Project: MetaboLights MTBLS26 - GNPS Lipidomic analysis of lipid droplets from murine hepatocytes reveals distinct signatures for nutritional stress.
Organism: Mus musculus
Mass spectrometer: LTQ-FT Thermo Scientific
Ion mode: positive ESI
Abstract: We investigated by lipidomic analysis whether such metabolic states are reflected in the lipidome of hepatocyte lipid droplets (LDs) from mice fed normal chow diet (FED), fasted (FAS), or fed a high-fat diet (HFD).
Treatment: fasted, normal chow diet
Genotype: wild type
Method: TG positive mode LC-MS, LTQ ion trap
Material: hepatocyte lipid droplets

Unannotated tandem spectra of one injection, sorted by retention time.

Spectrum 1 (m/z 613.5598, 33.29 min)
268.049=0.08
269.113=0.12
314.308=0.30
355.047=0.46
356.022=1.00
357.021=0.82
358.088=0.86
438.482=0.17
578.523=0.34
596.410=0.12

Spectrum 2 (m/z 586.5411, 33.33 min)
313.205=1.00
341.231=0.10
397.254=0.34
411.502=0.14
413.137=0.11
439.261=0.48
453.397=0.44
467.656=0.72
518.867=0.22
568.368=0.17

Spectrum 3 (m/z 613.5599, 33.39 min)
314.298=0.10
340.254=0.12
354.990=0.15
356.085=0.53
356.997=0.63
358.048=1.00
453.110=0.07
544.917=0.15
578.401=0.12
595.469=0.10

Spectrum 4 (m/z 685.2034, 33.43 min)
266.992=0.11
341.081=0.20
342.078=0.32
355.043=0.16
356.061=0.16
411.359=0.21
428.984=0.50
430.041=1.00
439.202=0.09
616.707=0.06

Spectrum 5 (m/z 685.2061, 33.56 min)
341.041=0.13
342.044=0.12
355.197=0.11
356.056=0.12
411.419=0.16
428.985=0.41
429.929=1.00
439.448=0.07
652.194=0.05
667.775=0.07

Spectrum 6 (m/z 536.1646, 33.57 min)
281.014=0.56
503.015=0.40
518.713=1.00
519.300=0.04

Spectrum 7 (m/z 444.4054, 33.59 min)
265.858=0.10
283.912=0.21
359.047=0.10
376.823=0.12
397.777=0.48
399.044=0.14
408.404=0.11
409.247=0.33
426.140=0.11
427.097=1.00

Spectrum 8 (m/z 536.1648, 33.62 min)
280.979=0.54
502.822=0.39
518.764=1.00

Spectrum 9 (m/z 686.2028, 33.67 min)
341.016=0.16
342.090=0.14
343.119=0.17
357.051=0.16
411.235=0.08
412.394=0.10
429.018=0.35
429.914=0.30
430.861=1.00
446.984=0.17

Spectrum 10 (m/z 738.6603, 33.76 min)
439.302=0.80
465.375=1.00
467.435=0.18
493.403=0.05
549.545=0.08
577.615=0.48
721.614=0.06

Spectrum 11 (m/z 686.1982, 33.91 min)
295.047=0.05
341.039=0.19
342.179=0.16
343.148=0.31
356.148=0.09
357.137=0.19
412.409=0.09
428.967=0.53
429.970=0.58
431.041=1.00

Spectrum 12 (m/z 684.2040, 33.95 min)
267.112=0.07
340.978=0.43
355.099=0.20
428.937=1.00

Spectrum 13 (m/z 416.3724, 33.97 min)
256.003=0.10
279.947=0.06
326.982=0.11
327.940=0.30
328.996=0.10
339.680=0.04
347.725=0.04
359.093=0.05
370.995=1.00
398.864=0.33

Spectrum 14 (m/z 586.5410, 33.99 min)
313.323=1.00
341.292=0.27
397.291=0.40
411.086=0.33
426.874=0.12
438.719=0.24
439.319=0.86
518.944=0.11
551.628=0.25
569.248=0.35

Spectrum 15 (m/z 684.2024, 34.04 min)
267.076=0.05
340.936=0.33
355.039=0.19
428.959=1.00

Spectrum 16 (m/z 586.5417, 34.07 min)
313.257=1.00
397.460=0.27
425.265=0.30
439.490=0.35
453.337=0.22
467.422=0.57
517.832=0.28
518.916=0.25
551.525=0.50
569.324=0.25

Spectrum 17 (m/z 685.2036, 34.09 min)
340.986=0.39
342.064=0.25
355.054=0.16
356.043=0.18
385.256=0.08
411.362=0.24
429.007=0.70
429.936=1.00
439.386=0.10
667.700=0.06

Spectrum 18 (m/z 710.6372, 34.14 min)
411.332=0.74
437.242=1.00
439.343=0.56
521.492=0.15
549.416=0.33
577.172=0.26
577.755=0.18

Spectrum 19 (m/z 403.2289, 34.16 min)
226.923=0.11
236.996=0.08
250.990=0.10
254.725=0.06
263.312=0.06
328.698=0.07
334.889=1.00
356.956=0.22
368.318=0.09
385.227=0.36

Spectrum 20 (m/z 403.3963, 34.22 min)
240.958=0.18
250.893=0.34
252.975=0.12
266.996=0.17
334.912=1.00
342.910=0.10
357.018=0.25
362.049=0.15
368.401=0.12
385.105=0.30

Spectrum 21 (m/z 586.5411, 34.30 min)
313.307=1.00
397.226=0.28
439.458=0.12
467.461=0.17
517.909=0.09
518.824=0.36
525.773=0.12
541.675=0.10
551.627=0.16
568.471=0.15

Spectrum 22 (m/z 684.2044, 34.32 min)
341.070=0.20
342.045=0.22
355.100=0.17
356.134=0.10
411.252=0.25
429.026=0.54
429.984=1.00
439.343=0.08
467.337=0.07
551.461=0.05

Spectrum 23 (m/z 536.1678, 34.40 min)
281.009=0.55
298.721=0.04
502.902=0.39
518.700=1.00

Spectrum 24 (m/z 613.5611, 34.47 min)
221.102=0.11
283.057=0.10
314.200=0.13
340.122=0.14
341.337=0.14
355.012=0.32
356.034=0.73
357.063=1.00
358.149=0.66
578.342=0.22

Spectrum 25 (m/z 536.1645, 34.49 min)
281.017=0.61
298.746=0.04
502.870=0.45
518.776=1.00

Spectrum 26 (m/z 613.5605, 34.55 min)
313.999=0.08
339.125=0.08
340.357=0.13
355.055=0.44
355.995=0.90
357.003=1.00
358.063=0.91
545.190=0.06
578.600=0.16
596.406=0.06

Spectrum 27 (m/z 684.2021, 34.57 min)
281.183=0.04
341.092=0.29
355.026=0.24
428.959=1.00

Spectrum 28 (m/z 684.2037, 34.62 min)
341.070=0.33
355.096=0.26
428.946=1.00

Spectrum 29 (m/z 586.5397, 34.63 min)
313.234=1.00
341.218=0.20
408.956=0.09
425.314=0.07
439.335=0.42
453.408=0.21
467.377=0.44
517.722=0.29
539.961=0.09
567.956=0.07

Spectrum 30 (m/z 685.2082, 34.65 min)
341.028=0.22
342.015=0.20
355.142=0.15
356.117=0.07
411.246=0.14
429.015=0.49
429.949=1.00
439.262=0.09
551.700=0.05

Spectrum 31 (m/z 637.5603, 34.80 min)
339.280=0.17
476.815=0.25
500.771=0.12
510.413=0.14
554.600=0.16
568.888=0.33
569.465=0.24
602.282=1.00
602.796=0.57
620.333=0.65

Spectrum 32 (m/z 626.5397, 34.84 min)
327.173=0.67
353.269=0.47
355.338=0.83
465.388=1.00
493.428=0.27
557.662=0.53
558.905=0.20
580.625=0.20
591.363=0.29
609.538=0.28

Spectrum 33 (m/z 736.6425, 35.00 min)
437.481=0.39
439.380=1.00
463.291=0.90
465.411=0.15
467.475=0.06
575.518=0.70
577.559=0.09
701.650=0.08
719.652=0.18
